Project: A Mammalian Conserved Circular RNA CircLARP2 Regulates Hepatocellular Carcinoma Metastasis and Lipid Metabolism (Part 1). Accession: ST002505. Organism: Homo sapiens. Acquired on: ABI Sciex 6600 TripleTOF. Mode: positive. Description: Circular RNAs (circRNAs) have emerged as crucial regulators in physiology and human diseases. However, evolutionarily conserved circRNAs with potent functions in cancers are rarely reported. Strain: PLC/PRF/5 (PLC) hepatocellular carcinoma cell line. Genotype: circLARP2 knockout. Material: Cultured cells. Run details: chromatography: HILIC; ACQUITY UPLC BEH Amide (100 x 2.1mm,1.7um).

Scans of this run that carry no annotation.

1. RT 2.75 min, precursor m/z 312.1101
131.0432, 8; 136.0642, 100; 137.0692, 38; 159.0480, 8

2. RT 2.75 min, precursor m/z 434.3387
85.0251, 50; 125.0001, 100; 184.0743, 100; 367.2661, 50; 426.3500, 50

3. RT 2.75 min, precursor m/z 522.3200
86.0935, 2; 86.1065, 2; 104.1087, 15; 184.0705, 100; 258.1013, 2;
339.2802, 2; 504.3158, 5; 504.3285, 7; 504.3600, 5; 504.3727, 2

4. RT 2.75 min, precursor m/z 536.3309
147.0618, 13; 147.0737, 13; 184.0743, 100; 223.0531, 13; 281.0340, 13;
281.0481, 73; 281.0670, 26; 326.9648, 13; 341.0011, 13; 395.2986, 13;
395.3154, 26; 414.9917, 13; 415.0175, 51; 415.0375, 13; 536.3340, 26

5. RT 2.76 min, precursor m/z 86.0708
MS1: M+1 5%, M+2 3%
44.0178, 100

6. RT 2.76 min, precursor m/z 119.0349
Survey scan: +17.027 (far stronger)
43.0185, 67; 60.0459, 67; 65.0164, 100; 67.0317, 33; 92.0216, 100;
119.0383, 100

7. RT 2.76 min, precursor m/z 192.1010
105.0657, 100; 133.0534, 50; 133.0648, 50; 134.0554, 50; 136.0559, 50;
147.0293, 50; 149.0382, 50; 149.1171, 50

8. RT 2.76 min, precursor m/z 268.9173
57.0336, 2; 136.0608, 89; 137.0609, 100

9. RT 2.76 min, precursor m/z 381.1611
114.0641, 13; 136.0608, 100; 268.1000, 40

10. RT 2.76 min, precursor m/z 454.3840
44.0476, 25; 60.0786, 50; 85.0237, 100; 97.1004, 25; 114.0671, 75;
136.0575, 75; 268.1092, 25; 313.2779, 75; 436.3394, 25

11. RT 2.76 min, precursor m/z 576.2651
164.0037, 100; 164.0199, 100; 435.2511, 100; 487.2138, 50; 518.2896, 50;
533.2106, 100

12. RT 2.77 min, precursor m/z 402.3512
60.0840, 9; 85.0289, 100; 86.0334, 19; 86.0387, 9; 97.0893, 9;
258.1034, 9; 343.2751, 9; 400.3348, 19; 400.3545, 19; 402.3560, 19

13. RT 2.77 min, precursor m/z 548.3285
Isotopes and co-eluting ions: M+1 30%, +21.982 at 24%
110.0613, 6; 184.0741, 100; 341.3070, 3; 385.2518, 3; 407.3124, 6;
407.3266, 3; 416.1314, 3; 416.1487, 6; 442.2535, 3; 487.2417, 3

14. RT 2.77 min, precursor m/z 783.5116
146.9714, 7; 146.9816, 7; 184.0722, 20; 542.4724, 7; 600.4851, 20;
600.5057, 20; 600.5229, 7; 666.4627, 7; 666.4772, 13; 666.5099, 7;
723.5229, 13; 724.4456, 13; 724.4720, 26; 724.5060, 33; 724.5401, 13;
725.5579, 100

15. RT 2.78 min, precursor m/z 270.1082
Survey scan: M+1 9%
57.0326, 3; 69.0334, 2; 134.0474, 2; 136.0593, 100; 137.0610, 42;
138.0713, 34

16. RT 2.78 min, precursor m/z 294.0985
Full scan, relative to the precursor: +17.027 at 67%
99.0236, 10; 113.0371, 10; 136.0626, 100; 162.0768, 10

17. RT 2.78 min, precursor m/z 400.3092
57.0305, 3; 60.0830, 17; 81.0709, 3; 85.0290, 100; 95.0866, 3;
144.1032, 4; 239.2470, 5; 341.2659, 10

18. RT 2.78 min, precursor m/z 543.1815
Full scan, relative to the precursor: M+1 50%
85.0238, 9; 136.0593, 100; 276.0761, 9; 276.0948, 9; 350.1123, 9;
390.1080, 18; 400.3324, 18; 400.3465, 18; 408.1357, 80; 408.1698, 27

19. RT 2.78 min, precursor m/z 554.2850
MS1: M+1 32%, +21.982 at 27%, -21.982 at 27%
44.0476, 8; 77.0393, 3; 79.0516, 3; 81.0671, 3; 91.0484, 3;
95.0811, 3; 103.0347, 5; 105.0629, 3; 117.0704, 3; 121.1033, 5;
131.0834, 3; 133.0941, 3; 143.0794, 3; 145.0900, 3; 157.0536, 8;
157.0958, 3; 159.1225, 3; 164.0039, 3; 169.0979, 3; 184.0686, 3;
185.1263, 3; 187.1086, 3; 197.1249, 3; 201.1702, 3; 208.0220, 3;
251.1682, 3; 265.1450, 3; 293.2200, 3; 293.2416, 3; 354.2499, 3;
354.2975, 3; 411.9658, 3; 413.2646, 100; 416.5075, 3

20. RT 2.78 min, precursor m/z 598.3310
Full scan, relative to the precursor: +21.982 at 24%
59.0710, 11; 86.0948, 5; 104.1087, 5; 184.0686, 100; 222.0762, 5;
268.0819, 5; 282.0999, 5; 310.1745, 11; 327.0970, 16; 327.1224, 11;
340.1039, 11; 340.1221, 5; 355.1232, 5; 366.2113, 5; 382.1419, 5;
413.2789, 11; 440.2025, 16; 540.2366, 5; 552.2503, 16; 598.3252, 5

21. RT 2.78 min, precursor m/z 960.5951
133.0844, 20; 397.2232, 20; 697.4962, 40; 943.4836, 20; 943.5267, 100;
943.5699, 40; 943.6217, 20

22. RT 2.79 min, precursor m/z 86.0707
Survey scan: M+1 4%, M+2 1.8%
56.0531, 100; 68.0469, 50

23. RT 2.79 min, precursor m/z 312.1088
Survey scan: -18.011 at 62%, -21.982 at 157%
106.0808, 4; 136.0626, 100; 194.1021, 4

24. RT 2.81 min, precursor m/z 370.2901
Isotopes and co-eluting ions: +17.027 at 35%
60.0820, 7; 67.0514, 4; 83.0785, 4; 85.0277, 100; 109.1068, 7;
114.0659, 34; 121.1034, 7; 125.0710, 4; 125.1040, 4; 135.1153, 7;
136.0692, 4; 144.1033, 4; 157.0519, 4; 191.1651, 4; 191.1884, 7;
223.1036, 7; 235.1396, 4; 257.1092, 7; 257.1295, 4; 311.2150, 7;
311.2348, 4; 370.2915, 23

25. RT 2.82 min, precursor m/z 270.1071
55.0205, 2; 57.0336, 3; 69.0345, 2; 75.0335, 2; 85.0289, 3;
119.0307, 2; 120.0386, 2; 136.0658, 100; 137.0626, 29; 138.0696, 22

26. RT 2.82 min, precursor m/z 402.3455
57.0357, 5; 60.0775, 9; 71.0810, 5; 85.0289, 100; 86.0309, 45;
86.1052, 5; 87.0309, 18; 95.0838, 5; 96.0867, 5; 109.0979, 5;
110.1012, 5; 138.1258, 5; 224.1983, 5; 238.1571, 5; 240.2391, 9;
258.1104, 5; 259.2472, 5; 343.2598, 9; 343.2780, 9; 402.3480, 45

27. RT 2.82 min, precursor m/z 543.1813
136.0625, 100; 184.0647, 11; 276.0854, 7; 350.1359, 4; 360.1137, 4;
367.2877, 4; 390.1024, 11; 390.1273, 11; 407.1228, 4; 408.1158, 68;
543.1866, 4

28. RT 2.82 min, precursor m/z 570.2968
59.0732, 7; 86.0935, 7; 104.1072, 22; 133.0860, 22; 136.0609, 7;
184.0743, 100; 222.0908, 7; 268.0865, 7; 268.1049, 15; 312.1227, 7;
327.0969, 7; 327.1274, 7; 340.1012, 15; 340.1116, 15; 340.1323, 7;
371.2084, 7; 371.2301, 15; 371.2463, 7; 440.1965, 7; 552.3096, 7;
552.3393, 15

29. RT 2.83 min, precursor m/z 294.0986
69.0334, 10; 73.0277, 5; 99.0235, 5; 113.0370, 15; 113.0460, 10;
115.0207, 10; 129.0353, 5; 136.0642, 100; 137.0708, 5; 141.0311, 10;
159.0427, 5; 162.0750, 24; 162.0875, 10; 244.1097, 5

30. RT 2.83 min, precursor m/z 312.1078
99.0235, 6; 119.0369, 6; 136.0642, 100; 137.0659, 6; 159.0409, 6;
178.0614, 6; 312.1103, 6

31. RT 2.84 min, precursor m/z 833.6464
184.0686, 9; 314.1144, 2; 356.0638, 2; 490.3738, 2; 650.5468, 2;
650.5790, 7; 773.4917, 2; 774.5277, 12; 774.5903, 35; 774.6450, 2;
831.0602, 2; 833.6387, 100

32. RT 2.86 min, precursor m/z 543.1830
136.0609, 100; 184.0723, 4; 184.0838, 3; 276.0877, 10; 294.0988, 3;
350.1358, 5; 360.1110, 3; 390.1134, 12; 406.8506, 2; 407.1312, 3;
407.1482, 2; 408.1270, 70

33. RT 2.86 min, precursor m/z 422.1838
44.0514, 7; 86.0674, 7; 100.0386, 4; 110.0688, 4; 114.0688, 100;
128.0524, 11; 136.0593, 7; 136.0757, 4; 146.0598, 4; 174.0658, 29;
177.0915, 4; 263.1216, 7; 263.1284, 7; 292.0926, 4; 309.1360, 33

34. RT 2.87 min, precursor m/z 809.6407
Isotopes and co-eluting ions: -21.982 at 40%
86.0922, 2; 104.1030, 2; 184.0724, 100; 750.5171, 2; 750.5671, 2;
751.5723, 4; 785.6350, 7; 785.6823, 4; 791.6412, 4; 791.6807, 2;
809.6450, 49

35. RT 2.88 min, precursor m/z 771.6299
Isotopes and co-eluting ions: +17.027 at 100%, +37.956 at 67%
184.0724, 100; 184.9658, 14; 630.5460, 14; 757.5979, 27; 771.6211, 68

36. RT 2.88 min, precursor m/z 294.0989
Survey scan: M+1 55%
99.0222, 7; 113.0401, 7; 115.0193, 4; 136.0626, 100; 137.0676, 4;
141.0361, 6; 162.0751, 4; 244.1120, 4

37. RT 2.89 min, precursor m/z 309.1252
54.0327, 3; 59.0603, 11; 74.0036, 3; 86.0049, 3; 87.0270, 7;
91.0511, 11; 100.0414, 17; 102.0330, 3; 104.0499, 3; 128.0508, 100;
136.0725, 16; 145.0731, 3; 146.0650, 8; 164.0579, 4; 174.0603, 61;
177.1028, 8; 263.1171, 5

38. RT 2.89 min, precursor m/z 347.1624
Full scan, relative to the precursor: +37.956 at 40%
95.0811, 25; 97.0174, 25; 100.0315, 25; 109.0979, 25; 116.0600, 25;
119.0891, 25; 128.0476, 25; 136.0675, 25; 137.0874, 25; 141.0762, 25;
151.0575, 25; 174.0547, 25; 212.1056, 25; 244.1362, 50; 244.1538, 100;
244.1647, 25

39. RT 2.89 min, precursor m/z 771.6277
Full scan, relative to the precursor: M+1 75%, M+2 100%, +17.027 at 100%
184.0686, 100; 715.5893, 14; 753.5422, 7

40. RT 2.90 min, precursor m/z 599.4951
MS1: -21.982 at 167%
89.0641, 67; 131.0834, 33; 136.0626, 33; 177.1084, 33; 184.0648, 67;
184.0801, 67; 185.0767, 33; 269.2221, 33; 313.2684, 67; 361.0852, 33;
564.4630, 33; 599.4877, 100
